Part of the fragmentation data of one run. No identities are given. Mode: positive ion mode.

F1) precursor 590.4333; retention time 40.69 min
ion 311.2572: 100; ion 277.1187: 24; ion 280.1672: 15; ion 278.1228: 13;
ion 133.0856: 11; ion 118.1224: 10; ion 291.2309: 9; ion 276.1123: 9;
ion 395.1923: 9; ion 247.2063: 6

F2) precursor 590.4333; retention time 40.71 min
ion 280.1534: 100; ion 573.4476: 72; ion 311.2692: 35; ion 572.4700: 30;
ion 395.2552: 5; ion 396.3113: 4; ion 277.1820: 4; ion 528.7159: 4;
ion 530.4312: 3; ion 532.5681: 3

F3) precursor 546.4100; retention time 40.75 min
ion 529.4438: 100; ion 473.3425: 50; ion 528.4566: 25; ion 490.3613: 10;
ion 486.3813: 7; ion 511.4366: 5; ion 538.2800: 4; ion 488.5282: 4;
ion 420.3076: 4; ion 483.4230: 4

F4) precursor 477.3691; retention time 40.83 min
ion 421.2831: 100; ion 459.4561: 88; ion 460.2876: 51; ion 420.3499: 50;
ion 458.8216: 27; ion 419.4940: 20; ion 417.3517: 13; ion 357.2318: 11;
ion 431.4424: 10; ion 403.2649: 10

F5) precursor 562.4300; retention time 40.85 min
ion 544.5290: 100; ion 545.3563: 49; ion 502.5885: 27; ion 543.7410: 27;
ion 477.4141: 22; ion 475.4017: 19; ion 527.3721: 18; ion 362.2150: 17;
ion 363.1231: 15; ion 499.3239: 14

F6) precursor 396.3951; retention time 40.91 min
ion 378.3875: 100; ion 379.3401: 35; ion 350.3965: 29; ion 337.3181: 13;
ion 338.3069: 12; ion 364.4017: 9; ion 309.2890: 9; ion 360.3716: 8;
ion 354.3641: 8; ion 352.4333: 8

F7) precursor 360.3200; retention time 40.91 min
ion 360.3231: 100; ion 305.1296: 27; ion 249.0676: 3; ion 342.6710: 1

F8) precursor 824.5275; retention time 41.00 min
ion 765.5861: 100; ion 806.6289: 52; ion 737.5817: 23; ion 739.6599: 18;
ion 807.7098: 15; ion 639.6798: 14; ion 764.5062: 12; ion 683.6750: 11;
ion 781.7212: 11; ion 762.9185: 11

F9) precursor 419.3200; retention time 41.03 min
ion 149.0231: 100; ion 363.1977: 25; ion 117.0698: 11; ion 362.1974: 9;
ion 307.1363: 5; ion 125.1273: 3; ion 306.1320: 3

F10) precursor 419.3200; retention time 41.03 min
ion 275.0684: 100; ion 127.0525: 86; ion 293.1655: 79; ion 363.2512: 32;
ion 85.0778: 27; ion 401.4525: 13; ion 362.3351: 10; ion 167.0536: 7;
ion 149.0324: 6; ion 297.2076: 6

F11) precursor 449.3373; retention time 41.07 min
ion 431.3055: 100; ion 164.0519: 76; ion 165.1393: 49; ion 255.0976: 36;
ion 393.1978: 29; ion 329.3117: 22; ion 328.4013: 17; ion 449.3431: 15;
ion 193.1598: 14; ion 413.4254: 13

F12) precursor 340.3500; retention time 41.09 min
ion 323.3952: 100; ion 322.3927: 82; ion 304.3542: 48; ion 305.3427: 45;
ion 303.3752: 7; ion 227.2453: 5; ion 241.2693: 5; ion 255.2973: 5;
ion 321.3393: 4; ion 213.2401: 4

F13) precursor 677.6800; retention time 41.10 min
ion 184.0730: 100; ion 185.0758: 3

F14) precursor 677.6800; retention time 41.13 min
ion 339.3526: 100; ion 340.3646: 49; ion 338.3730: 49; ion 659.5287: 13;
ion 661.5825: 12; ion 184.0536: 12; ion 660.5612: 9; ion 617.5988: 4;
ion 322.3818: 4; ion 633.2695: 3

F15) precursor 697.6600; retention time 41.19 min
ion 599.5556: 100; ion 679.4808: 67; ion 577.5459: 40; ion 600.5425: 34;
ion 680.5673: 34; ion 638.6133: 31; ion 578.5427: 19; ion 637.6300: 17;
ion 639.4930: 15; ion 360.3459: 12

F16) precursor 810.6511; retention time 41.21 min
ion 751.6256: 100; ion 793.5817: 44; ion 603.6810: 28; ion 723.5887: 27;
ion 183.9639: 27; ion 207.9182: 21; ion 625.5752: 21; ion 627.6537: 18;
ion 725.5879: 14; ion 792.6268: 13

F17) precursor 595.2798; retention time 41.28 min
ion 578.1602: 100; ion 239.1739: 29; ion 321.9827: 24; ion 576.9194: 13;
ion 535.4379: 3

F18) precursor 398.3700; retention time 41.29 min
ion 299.1620: 100; ion 352.3434: 66; ion 338.3517: 65; ion 380.3740: 57;
ion 381.3593: 39; ion 199.1288: 11; ion 342.2377: 8; ion 300.1176: 6;
ion 339.3746: 6; ion 312.3514: 5

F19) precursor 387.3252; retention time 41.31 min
ion 201.1076: 100; ion 369.2430: 34; ion 370.3315: 14; ion 219.1147: 11;
ion 331.2795: 10; ion 173.1324: 9; ion 202.0192: 5; ion 327.1782: 4;
ion 255.2575: 3

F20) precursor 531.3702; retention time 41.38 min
ion 513.4592: 100; ion 475.4340: 65; ion 514.3674: 31; ion 473.4937: 25;
ion 403.3911: 16; ion 459.3668: 15; ion 419.4501: 13; ion 512.3571: 12;
ion 499.3834: 10; ion 495.5270: 9

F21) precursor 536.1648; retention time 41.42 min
ion 299.0612: 100; ion 281.0507: 54; ion 149.0446: 47; ion 415.0359: 42;
ion 344.9760: 19; ion 167.0551: 16; ion 359.0279: 16; ion 223.0632: 9;
ion 221.0841: 9; ion 341.0169: 8

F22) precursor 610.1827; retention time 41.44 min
ion 355.0696: 100; ion 285.0093: 91; ion 299.0613: 50; ion 221.0841: 47;
ion 149.0447: 45; ion 239.0947: 34; ion 281.0509: 26; ion 400.9841: 22;
ion 418.9948: 17; ion 344.9761: 16

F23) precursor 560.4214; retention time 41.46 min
ion 517.3264: 100; ion 499.3180: 24; ion 397.3668: 16; ion 217.8761: 14;
ion 121.1013: 13; ion 549.0449: 13; ion 441.9116: 12; ion 284.1491: 12;
ion 128.9519: 12; ion 177.7959: 12

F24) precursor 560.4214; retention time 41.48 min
ion 542.3458: 100; ion 543.3636: 97; ion 517.4377: 37; ion 499.3526: 34;
ion 502.4818: 22; ion 500.2073: 20; ion 360.4195: 19; ion 476.4320: 18;
ion 524.3577: 14; ion 525.4376: 14

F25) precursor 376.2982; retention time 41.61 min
ion 240.2747: 100; ion 358.3617: 59; ion 359.3323: 44; ion 137.0658: 20;
ion 341.3536: 15; ion 313.2093: 11; ion 316.2850: 9; ion 357.6909: 9;
ion 138.0928: 8; ion 312.3878: 6

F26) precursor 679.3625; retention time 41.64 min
ion 661.5802: 100; ion 662.5749: 74; ion 184.1217: 20; ion 660.5897: 18;
ion 619.2509: 17; ion 623.5479: 14; ion 643.7823: 13; ion 621.5834: 11;
ion 620.6483: 9; ion 549.4801: 8

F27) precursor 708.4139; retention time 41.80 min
ion 371.1581: 100; ion 690.5266: 88; ion 184.0789: 77; ion 691.5122: 48;
ion 648.5288: 41; ion 689.5459: 39; ion 650.1093: 34; ion 621.3558: 29;
ion 623.3875: 27; ion 647.4646: 23

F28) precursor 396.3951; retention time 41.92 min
ion 378.4560: 100; ion 323.3378: 84; ion 379.3164: 52; ion 354.4225: 42;
ion 223.1021: 11; ion 361.4475: 8; ion 337.3036: 8; ion 343.3022: 8;
ion 311.2365: 7; ion 360.3569: 7

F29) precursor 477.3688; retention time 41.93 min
ion 459.4517: 100; ion 460.3976: 46; ion 417.3583: 19; ion 421.4168: 17;
ion 431.4439: 8; ion 345.1820: 8; ion 415.2754: 7; ion 403.3887: 6;
ion 447.3931: 6; ion 329.3654: 6

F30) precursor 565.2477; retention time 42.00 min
ion 509.1882: 100; ion 335.1232: 15; ion 547.4787: 14; ion 453.1458: 9;
ion 271.2233: 9; ion 546.5148: 6; ion 548.4687: 5; ion 279.1277: 5;
ion 215.1495: 3; ion 505.3696: 3

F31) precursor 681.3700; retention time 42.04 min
ion 622.4468: 100; ion 663.4614: 93; ion 561.5137: 86; ion 621.4299: 83;
ion 664.4054: 40; ion 623.4153: 37; ion 662.6962: 29; ion 673.1254: 28;
ion 557.5798: 26; ion 547.0501: 25

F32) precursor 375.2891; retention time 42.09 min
ion 239.2289: 100; ion 137.0114: 14; ion 253.2234: 12; ion 104.9942: 11;
ion 357.2055: 5; ion 221.1686: 3

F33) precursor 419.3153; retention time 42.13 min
ion 275.1009: 100; ion 127.1167: 78; ion 293.2271: 49; ion 85.0668: 21;
ion 274.0209: 6; ion 149.0321: 5; ion 261.2695: 4; ion 275.8672: 4

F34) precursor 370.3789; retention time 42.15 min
ion 352.3167: 100; ion 353.2910: 18; ion 314.3336: 15; ion 340.4209: 10;
ion 325.3860: 10; ion 328.1628: 7; ion 201.8997: 5; ion 310.1841: 5;
ion 313.3066: 5; ion 335.3499: 5

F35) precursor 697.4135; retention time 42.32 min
ion 680.4710: 100; ion 599.6264: 96; ion 637.5596: 68; ion 638.5439: 61;
ion 679.5808: 51; ion 678.8910: 26; ion 577.4775: 16; ion 639.5712: 13;
ion 573.6529: 13; ion 612.5935: 11

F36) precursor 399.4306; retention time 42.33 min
ion 199.0727: 100; ion 381.3919: 21; ion 299.1619: 20; ion 143.0101: 19;
ion 111.0437: 18; ion 101.0961: 14; ion 129.0544: 14; ion 193.1011: 13;
ion 101.0597: 11; ion 381.3151: 8

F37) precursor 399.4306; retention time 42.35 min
ion 299.1272: 100; ion 381.3471: 22; ion 255.1303: 17; ion 199.0103: 14;
ion 300.0351: 6; ion 382.4220: 5; ion 273.2493: 4; ion 321.1762: 3

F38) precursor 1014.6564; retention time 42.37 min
ion 528.5562: 100; ion 852.6958: 44; ion 690.6008: 21; ion 996.8357: 16;
ion 997.8040: 9; ion 955.7924: 6; ion 998.6122: 6; ion 789.3981: 5;
ion 992.9700: 5; ion 923.8773: 5

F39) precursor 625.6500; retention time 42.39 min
ion 313.3452: 100; ion 314.3608: 54; ion 312.3553: 54; ion 607.5065: 6;
ion 567.4027: 3

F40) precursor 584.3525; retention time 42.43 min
ion 567.3491: 100; ion 566.5928: 44; ion 373.3132: 34; ion 371.2497: 21;
ion 565.5184: 14; ion 312.2313: 13; ion 323.2350: 12; ion 361.1731: 9;
ion 526.4025: 7; ion 401.2094: 6

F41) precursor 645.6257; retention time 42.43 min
ion 133.0859: 100; ion 117.0706: 99; ion 533.3925: 85; ion 216.1720: 77;
ion 598.5076: 73; ion 135.8843: 70; ion 132.0306: 68; ion 206.2626: 64;
ion 331.1780: 62; ion 288.9134: 58

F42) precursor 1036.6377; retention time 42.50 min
ion 874.7056: 100; ion 875.7003: 45; ion 527.2626: 3

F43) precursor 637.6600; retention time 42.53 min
ion 326.3384: 100; ion 581.3131: 47; ion 312.2933: 24; ion 582.3580: 8;
ion 619.3582: 8; ion 620.5104: 6; ion 326.9834: 5; ion 577.5911: 4

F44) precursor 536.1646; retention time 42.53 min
ion 299.0613: 100; ion 149.0447: 59; ion 281.0508: 51; ion 344.9760: 32;
ion 167.0552: 20; ion 415.0359: 15; ion 359.0282: 14; ion 221.0841: 10;
ion 225.0427: 9; ion 223.0633: 8

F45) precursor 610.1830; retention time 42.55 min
ion 355.0695: 100; ion 285.0091: 28; ion 299.0612: 22; ion 221.0840: 22;
ion 239.0946: 16; ion 149.0446: 16; ion 281.0506: 11; ion 400.9839: 10;
ion 415.0359: 9; ion 418.9943: 8

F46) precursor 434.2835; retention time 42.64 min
ion 311.1569: 100; ion 235.1119: 18; ion 105.0301: 18; ion 233.0807: 8;
ion 416.3435: 6; ion 339.2631: 4; ion 417.2086: 4

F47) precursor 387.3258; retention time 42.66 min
ion 201.0639: 100; ion 369.3224: 42; ion 173.0493: 7; ion 370.3689: 6;
ion 331.1438: 6; ion 219.1387: 6; ion 201.9700: 3

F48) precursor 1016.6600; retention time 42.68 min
ion 530.5353: 100; ion 854.5811: 66; ion 529.5474: 60; ion 528.5353: 34;
ion 998.9323: 31; ion 692.6693: 29; ion 931.5197: 26; ion 690.7783: 24;
ion 953.6251: 16; ion 512.5601: 14

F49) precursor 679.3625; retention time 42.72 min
ion 184.0731: 100; ion 133.0860: 17; ion 185.0762: 12; ion 248.2118: 9;
ion 465.6594: 7; ion 476.0021: 7; ion 308.2963: 7; ion 177.1153: 7;
ion 241.1374: 7; ion 111.1239: 6

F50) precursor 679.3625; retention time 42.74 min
ion 662.5330: 100; ion 661.4974: 49; ion 621.4854: 20; ion 184.0697: 16;
ion 619.5626: 15; ion 647.5016: 12; ion 643.4992: 11; ion 620.4835: 10;
ion 525.0943: 10; ion 603.5547: 10

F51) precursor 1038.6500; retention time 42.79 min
ion 876.6860: 100; ion 875.6967: 65; ion 877.7485: 25; ion 874.7319: 9;
ion 1020.7643: 5

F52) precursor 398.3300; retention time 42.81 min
ion 352.4222: 100; ion 380.3323: 75; ion 107.0023: 33; ion 137.0063: 31;
ion 381.2672: 24; ion 368.3803: 21; ion 338.3108: 21; ion 299.1461: 18;
ion 134.9485: 18; ion 136.0255: 11

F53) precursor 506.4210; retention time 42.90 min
ion 438.3001: 100; ion 460.3938: 58; ion 488.9470: 56; ion 300.3259: 51;
ion 173.9508: 28; ion 108.0440: 26; ion 240.9358: 21; ion 207.1379: 21;
ion 478.4022: 17; ion 368.2205: 11

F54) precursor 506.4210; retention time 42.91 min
ion 488.4190: 100; ion 460.4170: 55; ion 438.3731: 55; ion 300.3347: 31;
ion 489.2875: 27; ion 497.6707: 26; ion 446.2462: 12; ion 478.4733: 12;
ion 376.3242: 10; ion 394.3312: 10

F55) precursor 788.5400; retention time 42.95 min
ion 603.5814: 100; ion 183.9997: 28; ion 433.1682: 21; ion 463.3052: 18;
ion 435.2306: 10; ion 461.1918: 7; ion 771.6394: 5; ion 770.4952: 5

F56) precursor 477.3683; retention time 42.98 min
ion 459.4106: 100; ion 460.3195: 58; ion 419.3150: 16; ion 403.3111: 14;
ion 468.2196: 12; ion 417.3545: 10; ion 123.1002: 10; ion 469.2347: 8;
ion 461.3431: 8; ion 366.3459: 8

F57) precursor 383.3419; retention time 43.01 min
ion 365.2619: 100; ion 281.2264: 83; ion 299.2542: 50; ion 323.3085: 36;
ion 355.4102: 34; ion 263.2722: 17; ion 366.4142: 15; ion 347.3873: 12;
ion 267.3097: 9; ion 337.3418: 9

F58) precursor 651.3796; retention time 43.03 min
ion 539.2549: 100; ion 483.1926: 30; ion 184.0731: 20; ion 595.3171: 13;
ion 511.2240: 6; ion 455.1616: 5; ion 427.1302: 4; ion 185.0766: 3;
ion 389.1509: 3

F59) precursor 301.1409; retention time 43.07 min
ion 283.3044: 100; ion 240.2868: 100; ion 255.2637: 65; ion 245.2361: 49;
ion 284.1844: 29; ion 257.1939: 22; ion 119.1225: 21; ion 175.1748: 21;
ion 171.0716: 20; ion 265.0905: 20

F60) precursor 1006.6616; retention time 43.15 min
ion 765.2814: 100; ion 821.6221: 90; ion 709.3124: 48; ion 820.9954: 16;
ion 803.6017: 15; ion 599.3947: 10; ion 731.4746: 9; ion 747.4004: 7;
ion 653.4475: 6; ion 691.4128: 6

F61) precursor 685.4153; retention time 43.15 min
ion 359.0276: 100; ion 360.0282: 99; ion 356.0695: 54; ion 355.0697: 51;
ion 341.0172: 46; ion 342.0169: 45; ion 149.0445: 43; ion 221.0840: 37;
ion 430.0883: 33; ion 225.0424: 33

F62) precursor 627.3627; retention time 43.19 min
ion 505.3256: 100; ion 429.2847: 48; ion 325.1970: 24; ion 221.1287: 19;
ion 309.1709: 12; ion 193.1003: 11; ion 609.4480: 9; ion 167.0709: 7;
ion 297.2197: 7; ion 351.2469: 5

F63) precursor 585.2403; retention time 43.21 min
ion 569.2634: 100; ion 568.5185: 31; ion 212.1707: 18; ion 567.7264: 15;
ion 211.1762: 12; ion 340.0329: 10; ion 341.0532: 6; ion 527.4519: 4;
ion 525.4173: 3

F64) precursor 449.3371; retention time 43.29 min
ion 431.3716: 100; ion 432.2965: 15; ion 391.4526: 11; ion 393.0972: 10;
ion 433.2763: 10; ion 389.2813: 9; ion 413.4315: 7; ion 403.3215: 7;
ion 165.0133: 7; ion 373.3284: 6

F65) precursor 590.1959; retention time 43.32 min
ion 590.1943: 100; ion 311.2574: 58; ion 394.1895: 37; ion 291.2301: 23;
ion 133.0860: 22; ion 395.1920: 19; ion 247.2037: 11; ion 182.1905: 7;
ion 121.0661: 7; ion 313.2715: 7

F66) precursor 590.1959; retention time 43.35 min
ion 573.4739: 100; ion 572.5532: 46; ion 280.1208: 43; ion 311.3374: 23;
ion 571.6036: 14; ion 278.1060: 11; ion 532.5630: 8; ion 394.3320: 7;
ion 531.6951: 6; ion 530.3794: 6

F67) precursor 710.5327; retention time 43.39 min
ion 184.0433: 100; ion 693.4684: 7; ion 475.4528: 5; ion 476.4227: 4;
ion 652.6038: 4; ion 692.3591: 3; ion 529.3669: 3

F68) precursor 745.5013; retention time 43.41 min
ion 184.0730: 100; ion 463.2178: 19; ion 117.0697: 13; ion 120.9660: 11;
ion 185.0773: 9; ion 286.2460: 7; ion 340.2918: 7; ion 339.2826: 6;
ion 285.2408: 6; ion 124.9371: 5

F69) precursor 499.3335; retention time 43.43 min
ion 443.2703: 100; ion 499.3329: 16; ion 387.2080: 13

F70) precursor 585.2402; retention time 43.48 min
ion 568.1945: 100; ion 211.2133: 24; ion 340.1116: 14; ion 566.9181: 5

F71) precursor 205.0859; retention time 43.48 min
ion 135.1167: 100; ion 163.1106: 95; ion 149.1327: 91; ion 121.1006: 89;
ion 177.1267: 63; ion 123.1159: 57; ion 149.0964: 56; ion 166.9925: 44

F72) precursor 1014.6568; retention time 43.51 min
ion 528.6362: 100; ion 852.6233: 42; ion 690.7307: 28; ion 996.7098: 23;
ion 929.6490: 21; ion 789.4764: 16; ion 529.4968: 10; ion 660.3261: 10;
ion 874.6780: 9; ion 938.5931: 8

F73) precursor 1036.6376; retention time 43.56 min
ion 874.7626: 100; ion 875.7706: 63; ion 1019.8995: 9; ion 951.6469: 5

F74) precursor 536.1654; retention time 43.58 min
ion 299.0613: 100; ion 281.0508: 54; ion 149.0447: 49; ion 415.0361: 45;
ion 344.9760: 19; ion 359.0279: 16; ion 167.0553: 16; ion 223.0633: 10;
ion 221.0840: 9; ion 341.0174: 7

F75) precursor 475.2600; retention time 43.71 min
ion 419.1624: 100; ion 207.0506: 95; ion 299.1529: 51; ion 355.2079: 34;
ion 313.1242: 33; ion 457.4064: 18; ion 128.9947: 18; ion 341.2341: 14;
ion 417.3316: 10; ion 315.0760: 7

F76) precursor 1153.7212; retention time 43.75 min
ion 1079.6475: 100; ion 805.5620: 81; ion 991.7278: 71; ion 799.6278: 66;
ion 1069.0709: 66; ion 791.3771: 58; ion 789.6812: 52; ion 743.5265: 44;
ion 819.6940: 43; ion 1135.8008: 40

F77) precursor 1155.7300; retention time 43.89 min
ion 805.5299: 100; ion 807.7710: 80; ion 1070.9766: 79; ion 429.3197: 72;
ion 671.5457: 67; ion 1137.7820: 65; ion 985.3103: 60; ion 628.8799: 58;
ion 819.0217: 55; ion 927.7015: 46

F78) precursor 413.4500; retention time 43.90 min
ion 301.1410: 100; ion 189.0154: 17; ion 171.0047: 10; ion 302.1437: 7;
ion 111.0440: 4; ion 257.2013: 4; ion 129.0544: 3

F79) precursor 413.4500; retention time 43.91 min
ion 395.3958: 100; ion 301.2331: 66; ion 396.3765: 27; ion 257.2629: 23;
ion 269.2830: 23; ion 255.3144: 19; ion 302.2046: 16; ion 313.2233: 13;
ion 321.3532: 13; ion 357.3364: 12

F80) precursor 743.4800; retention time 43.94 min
ion 405.2009: 100; ion 459.2473: 99; ion 339.2889: 67; ion 285.2419: 64;
ion 120.9660: 51; ion 431.2163: 26; ion 433.2319: 22; ion 313.2733: 15;
ion 311.2577: 14; ion 361.2705: 9

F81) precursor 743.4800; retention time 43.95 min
ion 459.2910: 100; ion 405.2259: 68; ion 431.2646: 23; ion 433.2433: 21;
ion 725.5616: 13; ion 285.2177: 7; ion 339.3073: 5

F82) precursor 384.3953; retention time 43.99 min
ion 324.3335: 100; ion 273.2356: 13; ion 323.3289: 9; ion 367.3751: 8;
ion 329.3560: 5; ion 257.0585: 4; ion 90.0549: 4; ion 283.9418: 4;
ion 178.9866: 3; ion 305.3472: 3

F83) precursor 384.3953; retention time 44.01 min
ion 324.3834: 100; ion 367.3528: 64; ion 368.4257: 14; ion 323.3217: 12;
ion 325.2657: 11; ion 255.2142: 9; ion 339.3956: 6; ion 301.2921: 6;
ion 241.2162: 5; ion 311.2044: 5

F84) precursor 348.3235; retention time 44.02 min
ion 330.3890: 100; ion 331.3292: 97; ion 313.2173: 32; ion 288.2072: 23;
ion 123.1609: 20; ion 236.1515: 18; ion 278.1727: 11; ion 260.3089: 11;
ion 86.1232: 9; ion 230.1183: 9

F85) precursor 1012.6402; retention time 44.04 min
ion 994.6598: 100; ion 927.5157: 24; ion 637.4335: 23; ion 889.5641: 22;
ion 816.5358: 22; ion 716.7695: 19; ion 867.3795: 18; ion 832.6575: 17;
ion 884.7987: 17; ion 954.8435: 15

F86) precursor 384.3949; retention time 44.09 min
ion 323.3048: 100; ion 366.3443: 27; ion 367.3784: 16; ion 356.4197: 6;
ion 281.3463: 4

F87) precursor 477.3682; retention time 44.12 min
ion 459.4488: 100; ion 460.3631: 49; ion 468.7870: 18; ion 419.3608: 17;
ion 417.4184: 15; ion 441.4946: 13; ion 421.3289: 10; ion 301.1541: 8;
ion 431.4546: 7; ion 403.2422: 7

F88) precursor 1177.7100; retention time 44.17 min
ion 886.6119: 100; ion 885.6094: 42; ion 884.6074: 15; ion 1133.7156: 10;
ion 1177.7080: 8

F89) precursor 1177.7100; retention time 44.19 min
ion 886.7281: 100; ion 885.7588: 43; ion 884.7421: 16; ion 1159.8229: 6

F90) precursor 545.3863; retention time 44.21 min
ion 527.5076: 100; ion 528.4340: 29; ion 489.4044: 25; ion 487.4151: 16;
ion 526.5486: 15; ion 471.3540: 9; ion 484.8684: 9; ion 509.3704: 7;
ion 510.5505: 6; ion 469.3986: 6

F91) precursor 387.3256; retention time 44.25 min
ion 201.0964: 100; ion 369.2943: 15; ion 370.2706: 14; ion 219.0688: 10;
ion 173.0902: 9; ion 352.3222: 9; ion 243.0934: 8; ion 331.1771: 7;
ion 217.1498: 5

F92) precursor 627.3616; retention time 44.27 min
ion 505.2951: 100; ion 429.2536: 57; ion 325.2024: 27; ion 221.0830: 22;
ion 167.0341: 11; ion 309.2382: 10; ion 193.0256: 10; ion 609.5698: 9;
ion 549.4139: 7; ion 297.1683: 7

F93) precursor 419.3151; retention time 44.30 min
ion 275.1405: 100; ion 127.0893: 34; ion 148.9721: 17; ion 293.1354: 15;
ion 85.1005: 9

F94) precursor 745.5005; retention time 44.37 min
ion 184.0729: 100; ion 120.9657: 24; ion 117.0698: 17; ion 185.0768: 17;
ion 340.2917: 14; ion 285.2408: 9; ion 286.2451: 9; ion 406.2034: 9;
ion 314.2744: 7; ion 339.2865: 7

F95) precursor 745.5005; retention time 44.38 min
ion 727.5637: 100; ion 604.7390: 76; ion 461.3104: 72; ion 460.3128: 69;
ion 432.3678: 44; ion 407.3277: 44; ion 184.0424: 43; ion 433.3366: 40;
ion 435.4016: 37; ion 309.3056: 34

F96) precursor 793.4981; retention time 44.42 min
ion 457.2541: 100; ion 483.2750: 20; ion 775.5770: 11; ion 431.2111: 10;
ion 455.2687: 7; ion 359.2294: 5; ion 337.2692: 4; ion 459.2473: 4

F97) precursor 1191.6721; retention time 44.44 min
ion 261.0275: 100; ion 279.0381: 35; ion 900.5817: 18; ion 170.9961: 14;
ion 380.2463: 13; ion 542.2980: 8; ion 201.0062: 7; ion 158.9961: 6;
ion 219.0174: 5; ion 185.0119: 4

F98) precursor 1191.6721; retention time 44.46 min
ion 900.6521: 100; ion 542.2845: 17; ion 1173.7775: 10; ion 780.5212: 5;
ion 882.7521: 3

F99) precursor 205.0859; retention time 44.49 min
ion 121.1003: 100; ion 187.1110: 83; ion 135.1153: 79; ion 195.1669: 65;
ion 157.9801: 60

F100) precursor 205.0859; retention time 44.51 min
ion 149.0346: 100; ion 187.0969: 37; ion 177.1962: 15; ion 121.1253: 13;
ion 109.1329: 13; ion 145.1051: 10; ion 135.0981: 10; ion 163.1442: 8;
ion 143.1574: 7; ion 199.2411: 5

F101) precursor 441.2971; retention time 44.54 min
ion 423.3571: 100; ion 315.2195: 40; ion 381.2082: 25; ion 283.2070: 20;
ion 424.4128: 19; ion 357.2021: 16; ion 422.4838: 15; ion 383.3086: 12;
ion 269.2133: 12; ion 405.4317: 10

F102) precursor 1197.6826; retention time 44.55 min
ion 336.0661: 100; ion 884.6063: 44; ion 1197.6825: 10; ion 1179.6713: 7;
ion 132.9872: 5; ion 704.5442: 4; ion 226.0682: 4

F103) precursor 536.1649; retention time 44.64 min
ion 299.0612: 100; ion 281.0506: 53; ion 149.0447: 49; ion 415.0359: 38;
ion 344.9760: 23; ion 167.0551: 18; ion 359.0280: 15; ion 223.0632: 10;
ion 221.0841: 9; ion 341.0172: 8

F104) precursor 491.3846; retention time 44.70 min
ion 473.4183: 100; ion 433.4101: 18; ion 431.4431: 17; ion 483.0442: 14;
ion 435.4679: 12; ion 474.4221: 11; ion 447.4852: 9; ion 417.4665: 8;
ion 445.3984: 8; ion 252.2996: 7

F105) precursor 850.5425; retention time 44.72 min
ion 765.6510: 100; ion 763.5884: 65; ion 728.3335: 46; ion 730.5996: 37;
ion 832.5973: 30; ion 402.2734: 28; ion 791.7279: 28; ion 401.3771: 26;
ion 610.4698: 18; ion 399.2839: 18

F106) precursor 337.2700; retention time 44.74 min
ion 245.2140: 100; ion 319.2974: 70; ion 263.2502: 43; ion 165.1807: 24;
ion 109.1095: 23; ion 95.1064: 20; ion 175.1213: 15; ion 137.1647: 13;
ion 135.0471: 13; ion 301.2607: 11

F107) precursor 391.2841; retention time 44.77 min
ion 279.1128: 100; ion 148.9351: 86; ion 113.0669: 29; ion 167.0201: 25;
ion 261.1959: 15; ion 373.3877: 7; ion 251.1592: 4

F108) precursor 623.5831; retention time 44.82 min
ion 286.2567: 100; ion 547.5814: 50; ion 605.5435: 20; ion 567.3719: 8;
ion 565.4971: 8; ion 500.5681: 7; ion 563.4371: 4; ion 606.5984: 4;
ion 337.2809: 4; ion 535.3468: 3

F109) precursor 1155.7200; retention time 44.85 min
ion 1137.6356: 100; ion 795.7479: 87; ion 873.7224: 81; ion 1095.2131: 70;
ion 807.7002: 63; ion 1013.4155: 61; ion 899.5397: 60; ion 1063.6820: 59;
ion 845.4425: 57; ion 913.8513: 50

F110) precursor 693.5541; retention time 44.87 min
ion 184.0956: 100; ion 675.6532: 13; ion 635.4997: 11; ion 693.5522: 8;
ion 637.5369: 4; ion 185.1026: 3

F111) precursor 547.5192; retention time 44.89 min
ion 210.1637: 100; ion 530.5485: 81; ion 227.1885: 31; ion 529.5388: 10;
ion 313.2259: 8; ion 531.4751: 4; ion 512.5470: 4

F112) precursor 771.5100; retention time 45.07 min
ion 753.6135: 100; ion 460.3100: 55; ion 432.2813: 52; ion 599.5657: 51;
ion 461.3349: 41; ion 433.2607: 38; ion 459.2894: 27; ion 431.2592: 27;
ion 673.7020: 23; ion 679.6533: 13

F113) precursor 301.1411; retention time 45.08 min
ion 301.1407: 100; ion 240.2313: 4; ion 282.3145: 2; ion 245.0775: 1;
ion 282.2803: 1; ion 106.8916: 1; ion 90.0103: 1; ion 240.0881: 1

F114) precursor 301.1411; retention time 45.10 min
ion 283.2073: 100; ion 282.3279: 58; ion 240.2390: 50; ion 243.1323: 30;
ion 255.0707: 26; ion 171.0837: 14; ion 269.3092: 12; ion 284.2097: 10;
ion 177.2072: 10; ion 138.0320: 10

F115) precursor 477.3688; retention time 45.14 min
ion 459.4727: 100; ion 460.3329: 44; ion 458.8544: 15; ion 419.4822: 12;
ion 441.2426: 11; ion 393.3462: 10; ion 442.4120: 9; ion 403.4341: 8;
ion 421.3488: 8; ion 137.0779: 8

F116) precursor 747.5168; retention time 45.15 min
ion 184.0730: 100; ion 185.0769: 11; ion 463.2177: 4

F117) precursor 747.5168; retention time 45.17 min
ion 729.6527: 100; ion 184.0393: 75; ion 339.3289: 60; ion 311.2968: 53;
ion 606.6516: 50; ion 730.5687: 36; ion 711.6600: 29; ion 463.3858: 29;
ion 649.6111: 28; ion 562.6803: 17

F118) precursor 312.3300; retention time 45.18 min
ion 294.2565: 100; ion 238.2679: 99; ion 295.3540: 32; ion 220.2354: 31;
ion 136.1443: 29; ion 121.1477: 28; ion 109.1344: 24; ion 219.2474: 24;
ion 124.1619: 22; ion 97.1332: 16

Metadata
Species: Homo sapiens
Mass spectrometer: LTQ Orbitrap Velos
Preparation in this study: MPLEx chloroform/methanol extraction of cells; lipid (organic) phase dried and analysed by reversed-phase LC-MS/MS on LTQ Orbitrap Velos, positive mode, HSS T3 column.
Extract: MPLEx chloroform/methanol, lipid phase
Material: primary human airway epithelial cells
Time: 0 h
Treatment: icMERS-CoV infection
Method: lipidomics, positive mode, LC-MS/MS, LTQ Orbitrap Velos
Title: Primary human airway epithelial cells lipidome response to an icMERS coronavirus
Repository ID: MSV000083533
